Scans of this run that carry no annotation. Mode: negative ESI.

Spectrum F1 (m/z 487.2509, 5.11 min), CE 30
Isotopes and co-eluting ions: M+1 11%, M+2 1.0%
strong (>30%): 457.243 487.252
medium (5-30%): 215.112 327.175 342.223 469.247
weak (<5%): 354.154 443.230

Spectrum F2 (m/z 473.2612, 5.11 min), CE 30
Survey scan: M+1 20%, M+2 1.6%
strong (>30%): 128.035 300.189 429.236 473.256
medium (5-30%): 146.045 225.155 241.115 243.167 243.182 344.213 385.220 385.239 443.218
weak (<5%): 61.990 185.051 228.179 344.232

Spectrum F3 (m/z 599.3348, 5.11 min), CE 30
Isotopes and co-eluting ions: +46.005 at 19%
strong (>30%): 599.338
medium (5-30%): 312.159
weak (<5%): 61.989

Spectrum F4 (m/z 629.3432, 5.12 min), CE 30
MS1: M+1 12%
strong (>30%): 629.339
medium (5-30%): 567.328

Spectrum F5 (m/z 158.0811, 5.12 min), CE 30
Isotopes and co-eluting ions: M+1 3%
strong (>30%): 61.984

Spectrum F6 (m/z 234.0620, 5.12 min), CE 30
strong (>30%): 60.996

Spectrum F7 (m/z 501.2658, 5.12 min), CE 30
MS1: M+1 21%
strong (>30%): 316.128 457.246 471.261
medium (5-30%): 131.044 172.083 342.215 383.915 457.218 467.163 483.241

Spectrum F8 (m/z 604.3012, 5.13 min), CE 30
strong (>30%): 604.296
medium (5-30%): 560.258

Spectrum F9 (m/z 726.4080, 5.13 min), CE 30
strong (>30%): 726.377

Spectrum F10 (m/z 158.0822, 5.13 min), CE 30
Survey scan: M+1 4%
strong (>30%): 61.986

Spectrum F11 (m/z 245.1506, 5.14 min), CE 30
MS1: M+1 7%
strong (>30%): 116.949 148.974 156.941
medium (5-30%): 41.999

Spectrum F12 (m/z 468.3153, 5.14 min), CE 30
strong (>30%): 61.988 242.152
medium (5-30%): 198.160 242.163 405.178

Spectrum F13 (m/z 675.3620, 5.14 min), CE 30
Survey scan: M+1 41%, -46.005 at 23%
strong (>30%): 612.379 675.365
medium (5-30%): 61.989 442.298 612.344

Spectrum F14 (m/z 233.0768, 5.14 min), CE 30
strong (>30%): 154.948
medium (5-30%): 136.936

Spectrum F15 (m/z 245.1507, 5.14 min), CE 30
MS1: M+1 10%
strong (>30%): 61.993

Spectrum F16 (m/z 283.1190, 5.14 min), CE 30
strong (>30%): 59.016

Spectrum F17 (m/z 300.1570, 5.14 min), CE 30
strong (>30%): 94.028 273.138

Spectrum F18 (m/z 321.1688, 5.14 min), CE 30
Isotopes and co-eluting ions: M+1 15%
strong (>30%): 60.996 74.025 100.016 101.023 156.066
medium (5-30%): 59.016 200.091 229.113 229.126

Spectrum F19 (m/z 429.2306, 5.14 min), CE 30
strong (>30%): 61.989
medium (5-30%): 59.012 281.105 281.121
weak (<5%): 264.924

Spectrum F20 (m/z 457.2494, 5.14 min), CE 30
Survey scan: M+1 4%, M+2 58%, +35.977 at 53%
strong (>30%): 61.989

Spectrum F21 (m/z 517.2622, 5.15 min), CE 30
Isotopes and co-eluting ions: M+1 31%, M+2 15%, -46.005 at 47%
strong (>30%): 443.228 473.244

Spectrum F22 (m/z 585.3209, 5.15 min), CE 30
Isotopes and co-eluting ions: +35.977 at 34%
strong (>30%): 585.319
medium (5-30%): 585.355

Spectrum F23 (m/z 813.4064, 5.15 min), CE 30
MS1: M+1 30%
strong (>30%): 813.410
medium (5-30%): 769.373

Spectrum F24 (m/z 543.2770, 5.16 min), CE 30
strong (>30%): 455.231 499.252 543.276
medium (5-30%): 59.015 455.210
weak (<5%): 113.028

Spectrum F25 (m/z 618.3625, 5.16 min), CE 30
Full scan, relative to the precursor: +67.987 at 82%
strong (>30%): 618.357

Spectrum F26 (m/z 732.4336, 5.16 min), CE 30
strong (>30%): 732.423
medium (5-30%): 656.286

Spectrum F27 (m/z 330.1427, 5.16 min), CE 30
strong (>30%): 131.075 170.092
medium (5-30%): 83.024 99.016 99.021 99.026 156.032 173.105 214.080

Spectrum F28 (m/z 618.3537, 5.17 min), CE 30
strong (>30%): 618.358
medium (5-30%): 556.280 574.271 574.292
weak (<5%): 265.138

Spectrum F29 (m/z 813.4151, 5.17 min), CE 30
strong (>30%): 813.419
medium (5-30%): 725.359
weak (<5%): 769.374

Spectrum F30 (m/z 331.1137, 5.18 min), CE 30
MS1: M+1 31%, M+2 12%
strong (>30%): 59.016 116.074 214.027
medium (5-30%): 42.000 116.067

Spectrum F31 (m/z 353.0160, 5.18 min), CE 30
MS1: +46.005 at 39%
strong (>30%): 59.013 64.948 64.955 70.033 100.932 114.024 172.030 174.012 291.051
medium (5-30%): 100.041

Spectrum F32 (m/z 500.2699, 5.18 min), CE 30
strong (>30%): 295.130 465.238 482.256
medium (5-30%): 59.012 186.122 196.061 295.144 313.133 352.158
weak (<5%): 61.990 298.140

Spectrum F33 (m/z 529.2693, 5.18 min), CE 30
strong (>30%): 529.267
medium (5-30%): 59.013 421.156 485.269

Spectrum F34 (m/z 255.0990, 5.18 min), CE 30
strong (>30%): 255.234

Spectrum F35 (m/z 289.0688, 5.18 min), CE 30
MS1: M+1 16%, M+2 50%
strong (>30%): 166.944

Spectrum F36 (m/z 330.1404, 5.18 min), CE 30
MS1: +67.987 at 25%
strong (>30%): 83.023 99.022 114.054 156.031 169.108 170.093 212.117 256.109

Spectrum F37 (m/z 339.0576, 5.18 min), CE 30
strong (>30%): 59.012 249.979

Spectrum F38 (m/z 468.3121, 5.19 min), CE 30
strong (>30%): 242.147
medium (5-30%): 61.993 114.056
weak (<5%): 61.989

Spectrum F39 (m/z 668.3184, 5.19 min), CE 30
strong (>30%): 668.329
medium (5-30%): 668.119 668.142 668.284 668.348

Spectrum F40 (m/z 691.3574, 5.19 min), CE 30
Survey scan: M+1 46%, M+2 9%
strong (>30%): 61.987 628.361 628.384 691.348

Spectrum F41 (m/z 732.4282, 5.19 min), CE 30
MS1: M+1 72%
strong (>30%): 732.433
medium (5-30%): 732.468

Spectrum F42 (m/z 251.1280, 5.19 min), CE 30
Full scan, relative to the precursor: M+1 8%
strong (>30%): 61.988

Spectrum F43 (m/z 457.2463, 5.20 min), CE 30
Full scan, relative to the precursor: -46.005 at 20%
strong (>30%): 309.130

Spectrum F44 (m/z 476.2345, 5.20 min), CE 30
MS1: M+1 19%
strong (>30%): 372.190 402.198 432.208
medium (5-30%): 144.078 375.192 384.186 414.203 446.226 476.237
weak (<5%): 174.088 253.172

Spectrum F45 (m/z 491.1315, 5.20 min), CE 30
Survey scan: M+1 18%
strong (>30%): 61.989
medium (5-30%): 428.292

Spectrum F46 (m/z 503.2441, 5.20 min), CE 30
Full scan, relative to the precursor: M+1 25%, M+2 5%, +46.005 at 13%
strong (>30%): 459.225
medium (5-30%): 201.100 415.194 429.205 485.258
weak (<5%): 59.014

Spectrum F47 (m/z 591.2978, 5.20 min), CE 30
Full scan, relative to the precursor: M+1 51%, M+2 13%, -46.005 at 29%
strong (>30%): 591.297
medium (5-30%): 459.220 503.250 547.262 547.275

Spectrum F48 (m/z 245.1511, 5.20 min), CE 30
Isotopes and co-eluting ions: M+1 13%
strong (>30%): 116.949 166.981

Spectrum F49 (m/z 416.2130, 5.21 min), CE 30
strong (>30%): 144.077 372.187 372.202 386.208
medium (5-30%): 172.113 238.097

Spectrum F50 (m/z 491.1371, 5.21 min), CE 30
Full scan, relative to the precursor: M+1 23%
strong (>30%): 61.989

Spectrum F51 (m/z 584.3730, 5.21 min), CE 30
strong (>30%): 584.268 584.315 584.341 584.383
medium (5-30%): 584.288

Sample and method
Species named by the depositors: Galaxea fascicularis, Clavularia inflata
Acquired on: ABI Sciex 6600 TripleTOF
Material: whole coral holobiont
Time: 72 h
Treatment: control (27 °C)
Method: HILIC, negative mode
Sample: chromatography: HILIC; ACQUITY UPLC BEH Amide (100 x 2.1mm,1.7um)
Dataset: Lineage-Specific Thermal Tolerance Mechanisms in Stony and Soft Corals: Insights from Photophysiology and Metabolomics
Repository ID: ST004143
